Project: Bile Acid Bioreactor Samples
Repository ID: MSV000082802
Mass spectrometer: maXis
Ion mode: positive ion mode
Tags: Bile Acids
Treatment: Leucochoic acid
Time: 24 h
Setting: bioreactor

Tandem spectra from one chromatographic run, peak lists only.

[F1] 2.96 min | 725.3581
120.062=10  217.123=13  220.097=8  230.108=24  234.110=10  244.125=15  245.116=12  312.186=10  314.168=100  315.172=21  318.130=8  332.144=9  392.164=10  428.213=34  429.223=12  524.304=14  619.319=8  622.030=16  722.320=20  723.315=28  723.839=16  725.355=21

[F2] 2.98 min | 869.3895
227.103=12  230.116=27  296.128=25  296.161=12  324.155=55  329.174=12  348.179=9  393.175=14  428.218=10  437.239=17  494.227=16  522.222=100  523.218=34  607.308=16  635.310=46  636.308=29  670.343=46  671.344=27  749.348=9  850.395=9  851.395=13  852.402=16

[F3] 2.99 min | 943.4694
186.125=8  230.113=24  284.122=37  369.228=8  397.203=34  398.222=6  496.277=23  497.230=14  497.284=6  610.321=31  625.321=13  626.321=5  709.388=13  710.400=7  712.347=8  713.337=6  730.362=100  731.367=53  732.363=7  838.442=12  839.433=7  943.475=73

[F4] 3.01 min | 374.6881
84.080=4  102.053=4  104.054=6  120.080=6  122.061=4  129.102=12  130.087=8  140.070=5  147.113=28  167.082=78  168.084=7  185.092=47  186.094=3  188.076=3  215.081=4  217.134=29  218.135=5  226.155=13  233.096=22  244.165=100  245.129=11  245.169=11

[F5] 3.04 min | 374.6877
84.045=3  84.079=3  104.053=3  120.080=6  129.101=8  130.086=8  140.071=5  147.113=27  148.117=3  167.082=66  168.085=8  185.092=49  188.075=3  215.087=4  217.134=33  218.137=4  226.156=12  227.150=3  233.096=18  244.166=100  245.127=9  245.169=14

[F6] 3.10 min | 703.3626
126.055=3  169.132=2  195.114=3  216.098=5  217.080=3  226.118=4  227.102=4  229.156=5  234.111=3  244.129=2  251.119=8  252.127=2  279.116=9  323.171=6  326.169=6  331.160=17  341.180=2  428.214=100  429.218=12  441.234=4

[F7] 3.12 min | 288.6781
87.100=5  93.042=6  95.061=7  107.058=3  110.071=100  111.076=6  116.070=15  123.058=3  132.015=4  137.074=3  138.070=3  155.088=4  175.091=3  178.133=56  179.143=3  181.110=5  183.145=4  199.070=3  206.126=9  223.156=42  224.163=7  251.150=22

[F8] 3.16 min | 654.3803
169.134=24  183.149=10  185.164=10  195.112=11  197.127=15  200.139=21  211.143=23  213.159=15  227.105=8  228.136=6  244.129=24  245.115=76  246.117=10  263.141=18  308.197=9  310.217=13  313.156=6  314.175=10  330.201=28  427.255=100  428.259=21  441.240=6

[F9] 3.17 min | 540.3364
120.083=13  126.056=9  147.076=10  154.083=27  155.086=13  183.148=56  200.136=11  211.145=100  215.136=15  217.128=12  223.161=12  229.155=25  230.124=11  244.131=23  267.124=10  308.195=11  326.198=11  330.201=26  421.280=18  427.253=83  428.255=21  540.336=27

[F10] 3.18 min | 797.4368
197.130=24  226.153=23  230.114=63  244.131=22  254.148=16  280.169=21  302.175=57  326.169=28  339.242=16  345.143=21  359.193=33  367.238=16  393.254=19  421.248=29  422.248=19  439.272=29  472.279=40  473.281=18  478.271=43  496.276=21  568.320=21  797.443=100

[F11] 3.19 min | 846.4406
212.104=7  230.113=100  231.119=10  329.180=15  333.145=7  351.153=10  387.180=11  434.221=17  464.242=23  500.260=11  527.275=11  528.279=8  533.301=22  534.302=15  563.307=48  564.306=15  599.329=14  617.330=8  762.407=8  792.406=11  828.437=16  846.446=12

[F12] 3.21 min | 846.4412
213.122=8  229.152=12  230.114=100  231.115=8  243.134=11  245.120=10  316.188=11  333.140=8  351.155=14  434.232=12  446.234=12  455.284=8  464.237=14  500.265=9  533.294=27  563.308=48  564.316=11  581.321=9  599.332=16  600.332=13  617.343=10  762.405=9

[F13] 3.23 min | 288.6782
86.094=4  93.044=3  95.061=5  110.071=100  111.071=5  116.071=26  138.067=5  155.091=3  178.134=38  179.138=7  183.151=3  206.129=6  223.156=54  224.158=6  234.124=3  251.151=20  252.156=6

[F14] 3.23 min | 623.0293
125.992=5  244.130=7  287.945=4  289.943=4  291.939=5  329.958=4  331.953=7  333.949=5  351.961=6  353.957=5  393.970=20  413.978=10  415.972=17  455.986=16  457.986=7  475.995=23  477.988=34  478.990=5  540.005=93  541.010=12  558.018=30  623.030=100

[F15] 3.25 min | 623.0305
289.940=6  331.953=8  351.957=6  393.972=16  413.979=10  415.973=11  455.988=15  457.985=6  475.993=16  477.992=31  478.989=4  540.006=80  541.011=11  558.018=29  623.032=100

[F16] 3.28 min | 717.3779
169.132=23  184.077=23  197.129=27  217.081=9  227.102=36  229.155=17  230.115=48  232.087=10  244.131=17  245.114=50  246.121=12  286.180=10  298.180=26  326.171=100  327.172=23  372.159=18  441.231=36  442.232=21  443.231=15  444.245=14  471.224=24  603.329=10

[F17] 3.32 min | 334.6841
86.096=14  125.071=9  139.085=6  141.102=12  156.103=27  157.104=5  167.081=36  183.112=8  183.150=12  184.108=28  195.075=21  201.124=100  202.127=13  212.103=44  213.102=8  229.155=48  230.155=5  239.142=10  263.140=7  264.133=6  267.132=6  309.146=17

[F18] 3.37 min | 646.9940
120.082=16  133.089=11  203.103=12  212.142=10  229.152=12  230.113=100  231.116=16  244.122=14  245.131=14  314.172=10  323.170=18  331.163=21  340.131=23  343.215=15  425.224=16  426.230=12  428.215=64  447.217=29  635.395=10  644.023=10  644.310=31  645.323=34

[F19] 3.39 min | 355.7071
84.045=15  86.096=15  127.088=20  155.085=20  169.133=50  170.135=14  181.097=60  185.165=12  197.126=43  199.108=33  209.092=71  210.092=14  211.109=9  213.162=14  215.138=100  227.101=17  253.156=14  270.180=9  280.165=42  308.158=32  326.178=11  339.236=11

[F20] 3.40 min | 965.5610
183.150=6  211.150=4  215.141=6  217.110=4  230.112=11  231.114=5  312.202=4  324.221=4  326.204=7  428.210=4  429.217=4  439.288=18  440.244=6  440.295=7  650.383=6  651.393=4  710.408=6  751.431=20  752.430=10  753.434=5  852.481=5  965.561=100

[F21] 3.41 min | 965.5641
211.145=6  213.117=6  230.114=22  244.127=10  308.199=8  326.208=8  330.180=7  331.159=7  377.176=5  421.282=5  428.209=7  439.293=7  633.356=4  650.380=6  651.395=6  710.429=5  751.432=21  752.432=13  782.334=4  852.476=6  947.542=5  965.565=100

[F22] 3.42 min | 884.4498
147.084=12  186.120=8  213.118=7  217.125=10  229.122=11  229.153=11  230.114=27  244.126=19  314.176=22  326.200=10  329.177=8  340.142=9  342.169=16  375.204=11  472.243=11  516.278=15  517.279=9  597.269=20  682.349=10  710.349=18  711.362=11  884.453=100

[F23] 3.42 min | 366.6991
84.043=14  120.080=15  122.059=14  129.103=11  130.086=16  147.112=25  167.081=100  169.075=6  181.095=7  201.121=7  208.110=6  209.127=9  215.080=7  217.134=36  218.138=11  226.158=22  233.164=6  238.128=7  244.164=97  245.129=20  245.170=20  261.161=8

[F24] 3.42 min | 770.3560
102.054=8  150.090=9  155.076=8  202.073=8  212.105=7  213.093=11  215.138=14  229.156=27  230.112=100  231.112=22  244.132=37  244.166=8  310.148=8  329.097=21  369.201=7  376.226=11  378.190=7  414.182=15  440.248=25  442.178=25  443.177=10  514.280=7

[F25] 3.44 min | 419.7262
120.082=6  127.086=6  133.057=7  147.076=5  155.080=53  183.148=40  195.113=5  211.143=7  213.087=22  217.134=33  218.134=9  224.138=8  230.113=100  231.094=5  231.116=9  240.171=11  245.127=22  252.133=32  337.225=52  338.224=10  365.216=16  399.200=12

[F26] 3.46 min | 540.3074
141.104=3  155.118=5  169.131=2  183.114=4  195.111=2  200.139=57  201.142=8  211.144=4  215.139=100  216.142=13  228.134=12  230.112=5  308.198=11  309.200=2  312.188=3  316.186=6  325.185=3  391.235=5  409.244=6  537.303=6

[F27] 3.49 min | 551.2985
141.103=6  155.118=5  183.111=4  186.125=4  187.107=4  199.107=5  200.139=66  201.124=10  201.144=10  211.145=6  213.122=8  215.139=73  216.142=9  217.141=4  228.132=13  229.154=23  247.116=5  316.188=6  326.207=100  327.208=14  437.731=8  537.307=5

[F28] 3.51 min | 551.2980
171.110=3  183.112=5  186.122=4  200.140=36  201.119=5  213.124=7  215.138=35  216.144=3  228.134=14  229.156=18  230.116=4  244.127=6  245.127=5  247.111=10  249.111=3  284.124=3  308.195=4  325.186=5  326.206=100  327.206=11  437.737=7  537.295=3

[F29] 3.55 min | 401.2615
89.059=60  90.059=6  93.047=5  102.065=5  124.080=6  128.073=6  133.086=100  134.091=19  146.029=6  148.067=8  151.097=7  159.098=9  175.098=13  177.111=82  212.104=6  221.139=16  227.108=6  229.155=8  283.175=8  310.154=5  329.134=6  361.215=6

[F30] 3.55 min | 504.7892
116.074=5  133.061=7  136.078=3  169.134=10  197.129=5  198.127=4  199.145=3  213.086=14  215.140=14  216.141=3  226.120=14  229.159=6  230.114=100  231.115=10  243.135=3  272.161=5  325.188=7  339.202=10  438.272=5  440.245=4  451.234=3  468.245=15

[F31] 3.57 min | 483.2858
103.083=5  116.071=7  117.071=5  126.051=7  155.078=8  156.082=6  169.141=6  183.147=8  185.163=8  197.128=7  211.147=12  213.122=8  215.139=100  216.144=23  217.085=6  229.163=6  230.112=10  290.144=5  308.197=12  391.239=7  396.232=5  409.246=9

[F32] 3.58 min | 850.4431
201.136=8  212.109=9  226.114=15  229.134=22  230.113=39  244.134=7  245.136=9  257.130=43  340.132=6  345.175=6  349.224=7  360.198=13  377.211=18  411.206=17  503.239=7  593.355=15  621.339=60  622.338=18  733.238=7  847.433=7  848.438=11  850.449=100

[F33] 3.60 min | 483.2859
86.099=9  116.073=12  169.135=6  183.146=29  195.116=7  196.124=9  197.129=13  211.145=27  212.100=6  212.140=8  213.125=7  215.140=100  216.143=21  217.131=9  242.157=6  284.123=8  308.199=15  312.195=11  392.230=7  393.301=9  397.202=7  409.245=8

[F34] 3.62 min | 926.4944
169.135=16  197.131=27  230.112=7  244.129=8  245.114=24  373.171=12  413.252=9  441.251=10  455.265=13  486.265=9  487.265=8  554.329=10  571.359=7  583.320=14  682.388=82  683.387=36  684.398=9  730.375=7  827.418=9  828.435=10  924.446=6  926.494=100

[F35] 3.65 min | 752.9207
215.139=100  216.144=10  226.120=7  230.112=13  263.141=9  316.186=20  331.159=7  340.163=10  344.185=9  453.245=15  489.234=19  540.281=8  545.294=6  588.297=10  625.376=7  635.350=28  636.336=9  638.353=15  653.360=69  654.359=30  655.363=8  751.365=65

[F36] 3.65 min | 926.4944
169.133=5  197.128=6  245.116=7  341.179=5  355.163=6  373.176=13  441.252=10  455.257=6  486.271=9  526.345=8  554.334=13  555.334=6  583.312=6  584.321=8  654.391=6  682.389=85  683.395=22  684.389=6  827.439=10  828.425=5  828.460=7  926.497=100

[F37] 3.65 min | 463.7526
120.079=13  139.119=5  148.059=9  169.132=13  181.096=5  195.115=7  197.131=24  217.136=11  227.100=5  229.156=8  245.113=100  246.115=12  247.116=5  284.126=7  294.183=8  342.181=13  355.157=5  358.212=11  413.253=6  427.269=7  441.252=4  455.266=19

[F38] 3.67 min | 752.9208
215.139=100  216.141=12  226.118=5  230.113=12  263.140=7  316.186=16  340.161=9  453.244=22  489.235=13  522.267=8  540.277=9  545.293=7  588.301=8  625.364=7  635.349=16  636.335=14  637.342=7  638.347=14  653.360=85  654.361=29  655.371=6  751.364=35

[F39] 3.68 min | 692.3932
127.085=11  155.080=15  169.132=10  209.090=13  215.139=100  216.143=10  223.157=12  229.155=50  244.131=30  251.151=9  272.160=46  273.165=9  280.166=28  308.160=12  385.243=13  393.248=25  394.250=10  410.172=6  421.244=21  439.294=9  478.268=17  608.306=6

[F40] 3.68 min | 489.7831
120.081=11  121.084=9  134.071=7  173.128=46  201.129=8  215.137=7  217.136=9  226.120=23  227.119=11  229.103=13  229.156=100  230.156=12  244.135=9  245.131=11  263.136=18  326.205=97  327.220=9  340.161=57  341.174=8  376.179=9  425.258=9  453.247=35

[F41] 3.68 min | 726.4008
86.096=14  155.080=12  211.143=19  217.133=14  229.153=25  230.113=100  231.116=17  244.128=13  245.129=20  252.133=14  285.146=84  286.145=19  329.188=14  337.224=30  365.218=39  398.228=41  399.226=18  428.215=18  480.281=38  481.279=13  497.292=16  724.416=15

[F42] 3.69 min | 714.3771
169.130=4  183.111=3  199.112=3  208.117=4  211.144=4  215.140=5  216.144=4  226.115=5  229.154=7  235.115=3  245.107=3  245.131=4  261.127=3  326.207=5  340.163=3  346.187=4  478.262=4  483.199=3  615.306=6  616.313=4  711.421=4  714.377=100

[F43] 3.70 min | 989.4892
212.104=11  217.131=4  229.155=34  230.165=5  244.127=6  343.196=4  360.196=7  376.183=4  376.225=5  428.218=7  437.162=5  440.252=100  441.254=26  522.249=16  530.313=4  550.252=15  553.334=6  554.289=4  761.346=7  971.505=4  987.557=5  989.492=28

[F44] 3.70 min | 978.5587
215.136=6  229.155=23  230.108=5  244.129=10  244.172=5  326.208=100  327.207=13  415.217=16  428.217=5  453.235=9  530.279=10  530.313=16  540.290=6  635.358=8  636.331=11  650.279=9  653.359=59  654.355=16  750.402=6  778.437=9  975.468=5  978.558=17

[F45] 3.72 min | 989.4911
214.111=8  229.153=57  230.111=14  230.156=7  245.131=14  376.187=27  428.213=14  440.250=100  441.252=35  442.253=16  522.263=9  530.302=11  531.307=10  550.262=23  551.253=8  552.284=8  588.302=13  618.276=11  619.271=7  761.343=17  972.463=7  989.490=33

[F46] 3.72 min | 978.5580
215.140=10  217.115=9  229.153=13  230.115=14  326.207=100  327.211=26  328.214=9  415.219=10  425.261=9  428.215=10  453.248=11  530.295=8  635.346=18  636.343=10  650.269=11  653.361=35  654.350=18  655.361=8  778.436=10  975.491=16  976.480=10  978.552=19

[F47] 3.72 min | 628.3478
127.089=7  155.082=24  156.081=5  183.150=11  209.090=7  217.135=25  218.139=6  229.155=100  230.157=13  245.128=26  252.132=12  286.177=35  287.178=5  337.231=15  340.133=8  341.149=6  365.215=8  383.228=74  384.230=16  399.198=6  425.220=6  530.298=7

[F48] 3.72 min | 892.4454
214.127=6  227.108=5  229.157=7  245.115=6  331.151=9  341.185=5  360.187=7  369.122=5  402.140=5  428.215=100  429.213=18  430.215=6  441.246=6  462.230=6  530.286=9  566.338=8  576.273=7  600.793=5  684.338=12  708.743=7  885.254=6  890.414=8

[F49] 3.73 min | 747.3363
147.113=29  203.099=11  212.106=13  213.122=92  214.128=34  215.137=24  217.133=13  226.153=23  229.147=15  230.112=14  230.158=11  244.124=15  244.165=100  245.172=15  326.176=14  341.187=17  357.113=43  358.113=11  428.215=32  634.338=13  745.389=11  747.337=66

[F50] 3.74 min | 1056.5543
229.155=25  230.156=16  284.130=8  397.217=28  428.212=14  496.278=11  527.286=15  530.294=60  552.281=9  553.286=8  610.320=21  611.327=9  625.303=8  709.389=14  710.394=11  838.439=18  839.427=11  843.448=60  844.457=29  925.441=10  1039.535=8  1056.556=100

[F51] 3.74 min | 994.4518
229.154=9  261.122=43  262.129=10  359.118=8  376.188=100  377.188=26  488.177=7  489.269=11  505.203=18  506.194=13  573.261=7  591.279=14  601.261=12  602.263=6  618.289=35  619.279=50  620.275=18  636.350=7  878.395=6  879.383=17  880.402=7  994.451=26

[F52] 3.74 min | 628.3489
155.080=23  183.148=7  197.126=4  211.142=5  215.139=4  217.134=26  229.154=100  230.119=5  230.164=11  245.128=17  252.135=7  286.179=32  287.179=6  337.225=9  340.133=8  365.218=4  383.229=83  384.231=14  399.202=8  425.217=4  530.296=9  628.357=5

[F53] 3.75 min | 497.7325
116.072=100  126.058=9  133.061=10  136.077=38  183.149=13  226.113=9  229.154=30  230.081=10  230.115=16  233.124=34  245.108=9  248.085=15  253.126=12  261.122=16  279.131=17  280.162=11  326.206=19  340.157=12  358.129=10  359.120=28  376.180=22  478.197=15

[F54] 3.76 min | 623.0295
217.136=21  218.137=4  229.158=5  245.129=17  263.138=8  289.944=6  331.954=11  351.960=7  360.194=7  373.965=5  383.230=7  393.972=19  413.979=12  415.974=15  455.987=14  475.993=18  477.991=36  540.008=85  541.012=10  558.018=31  559.014=5  623.034=100

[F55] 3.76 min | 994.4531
229.158=7  233.130=7  244.129=6  261.126=42  262.129=13  376.187=100  377.189=23  460.192=5  489.272=19  505.211=12  506.197=9  573.270=6  591.281=11  601.263=13  602.250=5  618.283=24  619.274=64  620.275=23  621.276=10  879.391=15  880.389=10  994.453=48

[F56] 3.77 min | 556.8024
116.072=5  136.075=8  155.085=11  171.147=6  199.142=6  213.085=14  217.133=7  227.101=5  230.114=100  231.117=8  235.145=10  244.130=5  245.128=14  246.136=6  252.139=5  263.138=13  332.153=5  337.223=17  338.223=11  360.188=10  365.218=23  399.201=7

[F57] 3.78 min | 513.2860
101.072=3  120.081=4  148.061=3  171.149=23  195.110=3  199.107=2  199.144=13  209.091=5  217.133=5  227.103=5  245.113=100  246.116=12  342.182=13  343.185=3  355.162=2  358.211=4  427.273=6  455.264=19  456.268=3  472.292=8  473.295=2  486.269=6

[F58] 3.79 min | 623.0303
217.133=6  245.129=5  269.938=5  287.946=5  289.943=6  331.952=10  351.959=7  353.956=6  373.964=5  393.970=20  395.968=6  413.977=13  415.970=15  455.988=20  457.983=7  475.992=20  477.989=37  478.989=6  540.005=96  541.005=13  558.018=27  623.031=100

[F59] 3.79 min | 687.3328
186.119=7  203.101=8  212.105=19  213.122=54  215.136=8  217.077=8  217.132=9  229.154=100  230.115=14  230.153=13  245.126=8  288.118=15  309.145=10  341.186=14  342.182=12  344.170=6  344.204=7  376.179=9  440.251=35  441.247=6  472.211=7  684.355=8

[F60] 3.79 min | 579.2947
86.096=11  116.068=13  132.105=6  141.100=10  167.082=14  183.150=6  201.124=9  213.087=6  217.133=6  227.103=10  229.154=100  230.114=8  230.157=19  244.128=12  245.114=12  256.130=7  288.122=7  309.146=11  314.155=6  342.179=6  423.219=6  440.248=6

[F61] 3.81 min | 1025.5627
245.114=2  342.180=2  355.158=2  373.172=6  455.264=2  540.320=2  583.323=11  584.328=4  653.403=6  654.404=2  781.460=33  782.463=17  783.468=4  827.429=68  828.432=32  829.435=8  1025.566=100

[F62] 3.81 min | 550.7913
133.060=4  136.076=14  155.082=4  183.149=5  211.143=4  213.086=8  217.133=7  230.113=100  231.116=12  235.143=14  240.172=2  245.129=8  252.134=6  263.137=8  337.222=22  338.228=4  360.193=4  365.219=19  366.221=3  399.202=6  512.286=2

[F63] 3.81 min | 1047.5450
170.097=4  212.148=4  218.123=4  229.155=6  230.113=4  326.213=4  341.179=3  344.190=7  396.135=3  428.213=7  441.271=4  516.149=4  539.267=3  570.268=4  590.162=3  594.317=4  774.388=4  798.349=3  835.468=3  888.350=4  1044.482=4  1047.545=100
